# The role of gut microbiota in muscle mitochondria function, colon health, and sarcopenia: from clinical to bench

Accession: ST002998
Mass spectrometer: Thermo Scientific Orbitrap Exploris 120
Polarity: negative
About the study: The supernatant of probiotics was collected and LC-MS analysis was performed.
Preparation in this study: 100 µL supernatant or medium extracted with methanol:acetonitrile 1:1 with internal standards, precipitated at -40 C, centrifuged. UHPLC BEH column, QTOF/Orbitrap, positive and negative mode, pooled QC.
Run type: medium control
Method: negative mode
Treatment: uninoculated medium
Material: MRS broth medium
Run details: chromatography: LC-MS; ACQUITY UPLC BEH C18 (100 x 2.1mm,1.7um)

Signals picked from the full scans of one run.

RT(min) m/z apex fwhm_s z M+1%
1.55 195.0 6.9e5 5 - -
1.55 183.0 6.0e5 5 - -
1.55 340.2 6.0e5 5 - -
1.55 405.1 4.4e5 3 - -
1.55 239.1 3.3e5 9 - -
1.55 541.2 2.2e5 4 - -
1.55 272.2 2.0e5 4 - -
1.55 521.2 1.4e5 5 - -
1.56 359.2 3.3e5 3 - -
1.56 455.2 3.2e5 9 - -
1.56 513.2 7.8e4 4 - -
1.57 384.1 1.3e6 5 1 17
1.57 389.1 7.7e4 7 - -
1.58 295.1 4.8e5 5 - -
1.58 124.1 4.1e5 10 - -
1.58 470.2 1.7e5 6 - -
1.58 168.1 1.5e5 14 - -
1.58 379.2 7.6e4 12 - -
1.59 473.2 1.1e6 5 1 27
1.59 164.1 1.0e6 5 - -
1.59 247.0 3.5e5 5 - -
1.59 127.0 2.5e5 11 - -
1.59 1085.6 5.2e4 5 - -
1.60 281.1 1.2e6 5 - -
1.60 212.1 1.2e6 7 - -
1.60 145.1 3.5e5 7 - -
1.60 248.1 2.8e5 6 - -
1.60 442.2 2.3e5 3 - -
1.60 264.1 2.0e5 7 - -
1.60 512.2 1.6e5 5 - -
1.60 435.2 1.5e5 4 - -
1.62 137.0 1.7e6 6 - -
1.62 191.1 7.3e5 9 - -
1.62 93.0 1.9e5 5 - -
1.62 488.2 1.1e5 3 - -
1.63 138.0 1.3e6 4 - -
1.63 153.0 8.8e5 5 - -
1.63 341.1 4.5e5 6 - -
1.63 369.1 3.4e5 5 - -
1.63 362.2 3.2e5 5 - -
1.63 275.1 2.9e5 9 - -
1.63 387.1 1.5e5 5 - -
1.63 331.1 1.4e5 9 - -
1.63 404.1 1.4e5 5 - -
1.64 288.1 1.5e6 5 - -
1.64 273.1 1.0e6 12 - -
1.64 259.1 9.2e5 5 - -
1.64 311.1 8.8e5 5 - -
1.64 400.1 8.0e5 5 1 15
1.64 151.1 7.5e5 5 - -
1.64 329.1 7.0e5 5 - -
1.64 439.1 6.0e5 4 - -
1.64 269.1 5.9e5 6 - -
1.64 377.1 2.9e5 6 - -
1.64 378.2 2.8e5 11 - -
1.64 368.1 1.8e5 5 - -
1.64 397.1 1.7e5 5 - -
1.64 520.3 1.1e5 10 - -
1.64 390.1 1.0e5 5 - -
1.64 453.1 9.0e4 7 - -
1.64 349.1 8.8e4 7 - -
1.64 953.5 6.4e4 7 - -
1.65 289.1 1.4e6 4 - -
1.65 412.2 1.6e5 5 - -
1.65 476.3 1.6e5 7 - -
1.65 416.2 9.7e4 10 - -
1.65 307.1 6.0e4 4 - -
1.66 222.1 9.4e5 9 - -
1.66 328.2 8.2e5 6 - -
1.66 256.1 7.4e5 7 - -
1.66 255.2 6.6e5 17 - -
1.66 122.1 3.7e5 5 - -
1.66 94.0 2.5e5 4 - -
1.66 352.1 2.3e5 5 - -
1.66 405.2 1.6e5 4 - -
1.67 157.0 1.4e6 5 - -
1.67 146.0 6.7e4 3 - -
1.68 178.0 1.3e6 5 - -
1.68 214.1 1.2e6 5 - -
1.68 346.1 6.9e5 5 1 19
1.68 86.0 2.8e5 22 - -
1.69 477.3 1.9e5 4 1 51
1.69 522.3 8.8e4 4 - -
1.69 586.4 7.3e4 6 - -
1.70 224.0 1.0e6 4 - -
1.70 313.1 6.6e5 5 - -
1.70 128.0 6.0e5 7 - -
1.70 156.1 3.9e5 12 - -
1.70 79.0 1.5e5 4 - -
1.70 407.2 1.4e5 7 - -
1.70 209.1 1.2e5 18 - -
1.70 360.1 7.9e4 6 - -
1.70 335.1 7.3e4 4 - -
1.72 527.3 1.1e6 6 1 32
1.72 188.0 1.0e6 4 1 14
1.72 246.1 6.8e5 5 - -
1.72 477.3 4.8e5 3 1 20
1.72 110.0 4.6e5 13 - -
1.72 274.1 3.5e5 6 - -
1.72 315.1 3.1e5 4 - -
1.72 510.3 2.5e5 9 - -
1.72 399.2 2.4e5 6 - -
1.72 322.1 2.3e5 8 - -
1.72 132.0 2.3e5 3 - -
1.72 484.3 1.4e5 5 - -
1.72 418.2 1.1e5 5 - -
1.73 325.2 6.6e5 9 - -
1.73 421.2 6.0e5 7 - -
1.73 150.1 3.2e5 10 - -
1.73 223.1 3.0e5 6 - -
1.73 406.2 2.3e5 9 - -
1.73 332.1 1.5e5 13 - -
1.73 509.3 1.2e5 6 - -
1.73 413.2 7.6e4 7 - -
1.73 381.1 6.7e4 5 - -
1.74 181.1 1.2e6 5 - -
1.74 276.1 3.7e5 17 - -
1.74 155.0 3.7e5 33 - -
1.74 195.1 3.1e5 6 - -
1.74 72.0 2.3e5 9 - -
1.74 345.1 2.1e5 3 - -
1.74 74.0 1.9e5 35 - -
1.74 392.2 1.3e5 5 - -
1.74 373.2 9.2e4 6 - -
1.75 162.0 1.6e6 6 - -
1.75 295.1 7.5e5 5 - -
1.75 319.1 4.5e5 9 1 28
1.75 415.1 4.2e5 14 - -
1.75 402.2 1.7e5 7 - -
1.75 118.0 1.1e5 17 - -
1.76 190.1 1.6e6 5 - -
1.76 85.0 1.1e6 27 - -
1.76 227.0 1.0e6 3 - -
1.76 230.1 8.9e5 7 - -
1.76 221.1 7.7e5 21 - -
1.76 268.1 4.7e5 7 - -
1.76 425.2 2.1e5 11 - -
1.76 395.2 2.1e5 5 - -
1.76 394.2 1.8e5 5 - -
1.76 549.3 1.7e5 7 - -
1.76 375.1 1.4e5 4 - -
1.76 530.2 1.3e5 5 - -
1.76 396.1 1.2e5 7 - -
1.76 376.2 1.1e5 7 - -
1.76 487.2 9.9e4 10 - -
1.76 427.2 8.5e4 8 - -
1.76 419.2 8.2e4 4 - -
1.76 493.2 6.7e4 5 - -
1.76 430.2 6.4e4 3 - -
1.77 240.1 1.2e6 7 - -
1.77 175.0 7.8e5 10 - -
1.77 336.1 5.2e5 7 - -
1.77 449.2 4.8e5 5 1 26
1.77 167.0 4.6e5 5 - -
1.77 441.2 3.6e5 6 - -
1.77 420.1 2.9e5 3 - -
1.77 554.3 2.7e5 3 - -
1.77 529.3 1.6e5 4 - -
1.77 435.2 1.5e5 7 - -
1.77 470.2 1.3e5 5 - -
1.77 569.2 9.8e4 4 - -
1.78 443.2 1.1e6 5 1 32
1.78 210.1 1.1e6 5 1 23
1.78 114.0 5.9e5 14 - -
1.78 345.1 3.8e5 3 - -
1.78 534.3 3.2e5 4 - -
1.78 402.3 3.1e5 3 - -
1.78 487.4 1.9e5 7 1 50
1.78 468.2 1.8e5 5 - -
1.78 422.2 1.6e5 6 - -
1.78 389.2 1.6e5 7 - -
1.78 517.2 1.4e5 8 - -
1.78 447.2 1.1e5 9 - -
1.78 334.1 7.7e4 15 - -
1.79 108.0 1.5e6 4 - -
1.79 138.1 1.2e6 4 - -
1.79 280.1 8.5e5 4 - -
1.79 255.2 7.2e5 14 - -
1.79 545.2 6.0e5 5 1 26
1.79 448.2 2.4e5 4 - -
1.79 403.1 2.4e5 4 - -
1.79 224.1 2.0e5 9 - -
1.79 282.1 1.7e5 8 - -
1.79 387.1 1.5e5 3 - -
1.79 473.2 1.5e5 7 - -
1.80 525.3 9.7e5 5 1 25
1.80 324.1 8.1e5 9 - -
1.80 464.1 5.4e5 4 - -
1.80 83.0 5.2e5 14 - -
1.80 97.0 2.2e5 17 - -
1.80 205.1 1.6e5 3 - -
1.80 349.1 8.8e4 3 - -
1.80 453.3 8.7e4 4 - -
1.82 131.0 1.7e6 7 - -
1.82 367.1 1.7e6 7 1 8
1.82 119.0 9.7e5 13 - -
1.82 366.1 5.5e5 7 - -
1.82 426.1 5.5e5 7 - -
1.82 220.1 3.8e5 7 - -
1.82 469.1 3.6e5 5 - -
